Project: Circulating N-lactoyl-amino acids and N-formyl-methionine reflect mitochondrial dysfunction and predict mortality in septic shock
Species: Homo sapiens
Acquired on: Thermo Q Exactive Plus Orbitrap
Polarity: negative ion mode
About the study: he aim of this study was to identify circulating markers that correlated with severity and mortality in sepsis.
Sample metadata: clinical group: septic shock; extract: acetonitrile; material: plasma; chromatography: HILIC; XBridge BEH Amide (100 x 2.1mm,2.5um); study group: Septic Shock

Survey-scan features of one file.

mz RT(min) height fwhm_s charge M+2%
171.008 3.16 6.5e5 4 1 63
268.801 3.16 5.6e5 10 - -
210.843 3.16 4.5e5 8 - -
154.881 3.16 4.2e5 7 - -
250.949 3.16 3.9e5 5 - -
290.920 3.16 3.9e5 5 - -
270.798 3.16 3.6e5 10 - -
208.845 3.16 3.5e5 8 - -
266.804 3.16 3.4e5 10 - -
284.775 3.16 2.9e5 8 - -
252.946 3.16 2.4e5 5 - -
306.057 3.16 2.2e5 7 - -
212.840 3.16 2.0e5 10 - -
286.772 3.16 1.8e5 8 - -
282.778 3.16 1.7e5 6 - -
326.760 3.16 1.6e5 8 - -
214.028 3.16 1.5e5 8 - -
168.858 3.16 1.4e5 8 - -
226.817 3.16 1.4e5 7 - -
166.861 3.16 1.4e5 8 - -
201.027 3.16 1.4e5 7 - -
328.757 3.16 1.2e5 8 - -
269.151 3.16 1.1e5 5 - -
272.795 3.16 1.1e5 7 - -
342.734 3.16 1.1e5 8 - -
224.819 3.16 9.3e4 6 - -
324.763 3.16 8.4e4 7 - -
115.015 3.16 8.2e4 10 - -
344.731 3.16 7.9e4 8 - -
228.814 3.16 7.5e4 8 - -
337.041 3.16 7.3e4 5 - -
304.897 3.16 7.0e4 6 - -
125.900 3.16 7.0e4 6 - -
300.749 3.16 6.8e4 7 - -
341.074 3.16 6.7e4 13 - -
400.692 3.16 6.1e4 8 - -
246.044 3.16 6.0e4 17 - -
386.716 3.16 5.9e4 10 - -
330.754 3.16 5.8e4 8 - -
178.026 3.16 5.2e4 16 - -
214.837 3.16 4.9e4 8 - -
402.690 3.16 4.9e4 8 - -
458.652 3.16 4.8e4 11 - -
340.737 3.16 4.7e4 8 - -
156.878 3.16 4.4e4 8 - -
346.728 3.16 3.8e4 7 - -
228.028 3.16 3.3e4 13 - -
108.902 3.18 6.7e5 13 - -
255.135 3.18 5.5e5 13 1 -
294.994 3.18 5.0e5 10 - -
557.122 3.18 4.8e5 7 1 32
110.899 3.18 4.4e5 12 - -
188.035 3.18 3.2e5 7 - -
85.030 3.18 2.5e5 48 - -
371.105 3.18 1.6e5 13 - -
581.241 3.18 1.2e5 6 1 -
257.151 3.18 1.1e5 12 - -
202.072 3.18 1.1e5 11 - -
398.105 3.18 1.1e5 11 - -
170.997 3.18 1.1e5 8 - -
300.068 3.18 9.7e4 10 - -
158.021 3.18 9.5e4 7 - -
280.036 3.18 9.4e4 8 - -
273.075 3.18 8.4e4 8 - -
144.046 3.18 8.2e4 10 - -
87.056 3.18 7.5e4 5 - -
112.896 3.18 7.5e4 13 - -
197.068 3.18 7.2e4 13 - -
257.819 3.18 6.1e4 11 - -
277.096 3.18 5.9e4 10 - -
442.142 3.18 5.5e4 11 - -
135.971 3.18 5.4e4 77 - -
703.181 3.18 5.3e4 16 - -
327.067 3.18 5.0e4 11 - -
476.183 3.18 4.7e4 8 - -
317.066 3.18 4.6e4 6 - -
346.118 3.18 4.5e4 10 - -
277.033 3.18 4.4e4 13 - -
159.030 3.18 4.4e4 31 - -
302.746 3.18 4.4e4 8 - -
444.674 3.18 4.3e4 8 - -
313.120 3.18 4.3e4 12 - -
309.102 3.18 4.2e4 11 - -
259.041 3.18 3.5e4 8 - -
400.102 3.18 3.4e4 10 - -
388.713 3.18 3.3e4 5 - -
442.677 3.18 3.3e4 8 - -
200.057 3.18 3.0e4 7 - -
446.671 3.18 2.4e4 6 - -
162.843 3.20 7.3e5 13 - -
164.840 3.20 6.2e5 14 - -
315.042 3.20 4.9e5 13 1 -
210.932 3.20 4.5e5 12 - -
111.020 3.20 2.9e5 10 - -
509.276 3.20 2.6e5 18 1 -
343.995 3.20 2.5e5 13 - -
166.835 3.20 2.4e5 14 - -
92.026 3.20 2.0e5 12 - -
123.902 3.20 1.5e5 30 - -
194.906 3.20 1.5e5 10 - -
275.036 3.20 1.5e5 12 - -
182.032 3.20 1.2e5 12 - -
271.041 3.20 1.1e5 12 - -
136.028 3.20 9.8e4 7 - -
293.998 3.20 9.5e4 8 - -
137.892 3.20 9.4e4 14 - -
158.871 3.20 9.1e4 13 - -
342.078 3.20 7.9e4 11 - -
257.044 3.20 7.4e4 11 - -
110.025 3.20 6.7e4 13 - -
200.986 3.20 6.4e4 14 - -
495.297 3.20 6.4e4 18 1 -
255.822 3.20 6.4e4 10 - -
336.160 3.20 6.3e4 12 2 -
373.102 3.20 6.1e4 11 - -
333.136 3.20 5.9e4 6 - -
160.869 3.20 5.9e4 13 - -
384.719 3.20 5.7e4 10 - -
221.053 3.20 5.2e4 11 - -
156.044 3.20 5.2e4 12 - -
358.027 3.20 4.8e4 6 - -
199.011 3.20 4.6e4 8 - -
179.019 3.20 3.8e4 11 - -
221.971 3.20 3.8e4 12 - -
182.046 3.20 3.3e4 14 - -
132.946 3.20 3.1e4 21 - -
303.049 3.20 2.9e4 10 - -
328.063 3.20 2.7e4 10 - -
520.604 3.20 2.3e4 6 - -
177.023 3.22 7.0e5 18 - -
98.967 3.22 3.4e5 12 - -
219.037 3.22 3.2e5 12 - -
257.078 3.22 1.8e5 10 - -
169.834 3.22 1.4e5 14 - -
132.900 3.22 1.3e5 14 - -
231.028 3.22 9.6e4 12 - -
301.052 3.22 9.1e4 12 - -
329.153 3.22 8.7e4 11 - -
134.061 3.22 8.6e4 11 - -
221.035 3.22 8.4e4 12 - -
159.845 3.22 7.5e4 16 - -
112.047 3.22 7.1e4 6 - -
171.832 3.22 6.8e4 14 - -
186.077 3.22 6.8e4 11 - -
311.071 3.22 6.6e4 11 - -
280.938 3.22 5.9e4 13 - -
149.987 3.22 5.8e4 25 - -
138.056 3.22 5.1e4 17 - -
291.076 3.22 5.1e4 8 - -
273.038 3.22 3.8e4 11 - -
469.142 3.22 3.6e4 11 - -
199.002 3.22 3.3e4 14 - -
356.094 3.22 3.2e4 7 - -
705.180 3.22 2.6e4 11 - -
518.607 3.22 2.4e4 7 - -
132.030 3.22 2.3e4 11 - -
312.909 3.24 3.3e5 15 1 42
222.968 3.24 1.7e5 13 - -
221.030 3.24 1.6e5 13 - -
167.837 3.24 1.3e5 13 - -
262.621 3.24 8.2e4 12 - -
161.842 3.24 7.2e4 21 - -
250.982 3.24 7.0e4 13 - -
273.057 3.24 7.0e4 10 - -
262.060 3.24 6.9e4 12 - -
125.900 3.24 6.5e4 5 - -
465.250 3.24 6.2e4 13 - -
261.088 3.24 6.2e4 6 - -
219.025 3.24 5.9e4 11 - -
92.925 3.24 5.6e4 11 - -
291.084 3.24 4.9e4 11 - -
526.248 3.24 4.9e4 11 - -
199.007 3.24 4.5e4 12 - -
460.648 3.24 4.0e4 10 - -
303.068 3.24 4.0e4 11 - -
163.840 3.24 3.1e4 17 - -
299.072 3.24 2.7e4 6 - -
331.150 3.24 2.5e4 10 - -
220.971 3.26 4.4e5 13 - -
176.039 3.26 3.8e5 29 - -
265.061 3.26 3.6e5 12 - -
276.978 3.26 2.9e5 12 - -
239.093 3.26 2.8e5 12 1 -
135.895 3.26 2.8e5 14 - -
217.027 3.26 2.0e5 11 - -
197.046 3.26 1.8e5 15 - -
329.923 3.26 1.7e5 12 - -
135.045 3.26 1.6e5 13 - -
163.040 3.26 1.5e5 12 - -
161.009 3.26 1.3e5 16 - -
292.071 3.26 1.3e5 8 - -
193.062 3.26 1.2e5 12 - -
168.832 3.26 1.2e5 14 - -
166.984 3.26 1.1e5 14 - -
278.975 3.26 1.1e5 13 - -
188.093 3.26 8.7e4 16 - -
471.224 3.26 8.2e4 13 - -
175.001 3.26 7.9e4 13 - -
311.912 3.26 7.9e4 12 - -
215.033 3.26 7.8e4 13 - -
265.070 3.26 5.3e4 11 - -
277.978 3.26 5.1e4 12 - -
319.045 3.26 4.8e4 6 - -
186.002 3.26 4.6e4 7 - -
300.968 3.26 4.3e4 21 - -
241.031 3.26 4.1e4 11 - -
294.068 3.26 4.1e4 6 - -
314.084 3.26 3.7e4 13 - -
233.025 3.26 3.6e4 10 - -
167.021 3.26 3.1e4 12 - -
264.057 3.26 2.9e4 5 - -
178.072 3.26 2.7e4 12 - -
190.055 3.28 3.0e5 13 1 -
283.069 3.28 2.8e5 8 - -
267.109 3.28 2.3e5 10 1 -
158.939 3.28 1.5e5 20 - -
113.049 3.28 1.4e5 10 - -
149.025 3.28 7.9e4 8 - -
184.005 3.28 7.0e4 8 - -
90.010 3.28 6.5e4 70 - -
275.982 3.28 6.1e4 12 - -
202.961 3.28 4.6e4 12 - -
134.038 3.28 4.1e4 8 - -
207.088 3.28 3.4e4 6 - -
252.979 3.28 3.4e4 10 - -
334.913 3.28 2.8e4 11 - -
107.050 3.28 2.7e4 31 - -
330.919 3.30 7.1e5 15 1 45
200.035 3.30 1.0e5 11 - -
347.038 3.30 4.5e4 8 - -
344.998 3.30 3.9e4 7 - -
160.842 3.32 3.6e5 14 - -
164.058 3.32 3.4e5 10 1 -
258.921 3.32 2.8e5 27 - -
132.868 3.32 1.8e5 44 - -
276.932 3.32 1.4e5 26 - -
209.034 3.32 9.1e4 7 - -
277.090 3.32 8.0e4 11 - -
173.057 3.32 7.3e4 16 - -
125.900 3.32 5.2e4 18 - -
279.087 3.32 3.5e4 7 - -
211.031 3.32 3.4e4 7 - -
213.046 3.32 3.1e4 6 - -
202.032 3.32 2.9e4 6 - -
233.935 3.32 2.3e4 23 - -
172.098 3.32 2.3e4 8 - -
211.049 3.34 6.9e4 10 - -
257.925 3.34 6.7e4 29 - -
259.921 3.34 5.3e4 26 - -
236.928 3.34 5.0e4 40 - -
250.945 3.34 3.8e4 21 - -
214.997 3.34 3.8e4 27 - -
260.918 3.34 2.9e4 24 - -
346.093 3.36 6.4e4 10 - -
310.116 3.36 4.6e4 9 - -
162.839 3.38 6.9e5 17 - -
199.805 3.38 5.2e5 5 - -
164.836 3.38 1.5e5 6 - -
201.802 3.38 1.1e5 5 - -
158.847 3.38 3.7e4 16 - -
367.055 3.40 2.5e4 6 - -
245.078 3.42 1.3e5 10 - -
77.016 3.42 5.6e4 10 - -
288.996 3.44 2.4e4 9 - -
157.037 3.46 4.3e5 10 1 -
185.022 3.46 3.9e5 11 1 33
248.024 3.46 1.1e5 11 - -
137.036 3.46 9.8e4 27 - -
253.020 3.46 8.4e4 11 - -
193.014 3.46 3.6e4 8 - -
97.005 3.46 2.7e4 8 - -
305.055 3.48 4.8e5 9 1 31
293.055 3.48 5.8e4 8 - -
114.031 3.48 4.8e4 10 - -
162.042 3.48 3.3e4 13 - -
275.936 3.48 2.8e4 26 - -
151.040 3.50 8.3e4 35 - -
232.925 3.50 4.9e4 28 - -
335.152 3.50 3.3e4 5 - -
619.290 3.53 3.4e5 6 1 13
599.321 3.53 1.1e5 5 1 -
597.305 3.53 1.0e5 6 - -
334.144 3.53 6.1e4 5 - -
839.004 3.53 2.9e4 18 - -
215.015 3.55 1.6e5 9 - -
344.157 3.55 5.3e4 8 - -
77.016 3.57 2.2e5 8 - -
595.290 3.57 1.5e5 5 1 -
336.160 3.57 8.2e4 10 2 -
200.951 3.57 7.1e4 27 - -
217.012 3.57 5.9e4 9 - -
332.077 3.57 4.8e4 10 - -
836.009 3.57 4.7e4 18 - -
114.038 3.57 2.2e4 11 - -
199.954 3.59 1.3e5 24 1 -
302.928 3.59 5.3e4 24 - -
217.062 3.59 5.2e4 17 - -
695.333 3.59 4.9e4 15 - -
837.340 3.59 3.4e4 13 - -
836.674 3.59 3.3e4 15 - -
498.991 3.59 3.3e4 19 - -
303.980 3.59 2.9e4 11 - -
301.983 3.59 2.8e4 14 - -
462.990 3.59 2.4e4 18 - -
331.480 3.59 2.2e4 15 - -
243.135 3.61 5.2e5 6 1 -
140.976 3.61 4.3e5 28 - -
262.621 3.61 3.5e5 6 2 -
195.976 3.61 2.0e5 30 - -
739.803 3.61 1.3e5 10 - -
123.949 3.61 1.1e5 28 - -
526.248 3.61 1.0e5 5 - -
180.053 3.61 6.4e4 9 - -
138.988 3.61 4.7e4 22 - -
328.484 3.61 4.1e4 13 - -
741.801 3.61 4.1e4 6 - -
694.667 3.61 3.6e4 30 - -
696.665 3.61 3.2e4 15 - -
258.976 3.61 3.1e4 13 - -
693.335 3.61 2.7e4 19 - -
783.672 3.61 2.5e4 13 - -
835.343 3.61 2.3e4 13 - -
220.938 3.61 2.3e4 15 - -
263.628 3.63 6.7e5 5 2 -
528.264 3.63 4.3e5 8 1 -
197.958 3.63 2.4e5 25 - -
252.088 3.63 1.3e5 6 - -
242.961 3.63 7.3e4 23 - -
106.923 3.63 6.6e4 29 - -
99.926 3.63 6.5e4 23 - -
293.066 3.63 5.3e4 9 - -
499.656 3.63 4.7e4 15 - -
167.035 3.63 4.3e4 11 - -
241.965 3.63 3.7e4 18 - -
476.183 3.63 3.2e4 10 - -
355.985 3.63 3.0e4 14 - -
497.659 3.63 3.0e4 14 - -
120.977 3.63 2.9e4 25 - -
127.040 3.63 2.6e4 19 - -
169.087 3.63 2.4e4 15 - -
70.946 3.65 7.4e5 29 - -
142.973 3.65 4.3e5 28 - -
87.973 3.65 2.9e5 30 - -
89.970 3.65 2.4e5 30 - -
145.062 3.65 2.1e5 6 - -
74.940 3.65 1.9e5 26 - -
288.779 3.65 1.9e5 16 - -
193.979 3.65 1.9e5 26 - -
144.970 3.65 1.4e5 25 - -
197.973 3.65 1.2e5 20 - -
108.920 3.65 8.0e4 28 - -
127.051 3.65 4.4e4 14 - -
89.027 3.65 4.2e4 18 - -
91.967 3.65 4.1e4 24 - -
330.482 3.65 4.0e4 19 - -
126.056 3.65 3.7e4 13 - -
218.941 3.65 3.3e4 18 - -
271.228 3.65 3.2e4 11 - -
94.991 3.65 2.6e4 17 - -
286.115 3.67 6.9e5 5 2 -
128.035 3.67 6.9e5 9 - -
112.999 3.67 5.2e5 9 1 11
112.986 3.67 4.3e5 10 - -
145.051 3.67 3.1e5 9 - -
119.045 3.67 2.9e5 11 - -
173.082 3.67 2.7e5 9 - -
105.019 3.67 2.6e5 10 - -
187.098 3.67 2.4e5 9 - -
166.018 3.67 2.2e5 6 - -
159.066 3.67 2.1e5 9 - -
167.066 3.67 2.0e5 6 - -
203.050 3.67 1.9e5 7 - -
178.051 3.67 1.8e5 10 - -
112.015 3.67 1.6e5 14 - -
126.031 3.67 1.6e5 14 - -
108.030 3.67 1.5e5 10 - -
127.015 3.67 1.4e5 19 - -
611.381 3.67 1.4e5 7 1 -
196.029 3.67 1.4e5 6 - -
125.946 3.67 1.1e5 29 - -
299.081 3.67 9.4e4 5 - -
123.049 3.67 8.7e4 13 - -
257.176 3.67 8.2e4 5 - -
120.049 3.67 7.7e4 10 - -
91.051 3.67 7.5e4 24 - -
121.033 3.67 7.1e4 7 - -
290.776 3.67 6.9e4 14 - -
169.062 3.67 6.0e4 9 - -
157.051 3.67 5.9e4 20 - -
90.011 3.67 5.0e4 11 - -
196.843 3.67 4.6e4 33 - -
141.031 3.67 4.6e4 32 - -
170.046 3.67 3.9e4 6 - -
121.044 3.67 3.6e4 10 - -
291.210 3.67 3.5e4 9 - -
946.010 3.67 3.2e4 18 - -
149.024 3.67 3.0e4 9 - -
182.028 3.69 6.9e5 5 - -
220.115 3.69 6.9e5 4 - -
129.056 3.69 6.5e5 21 1 -
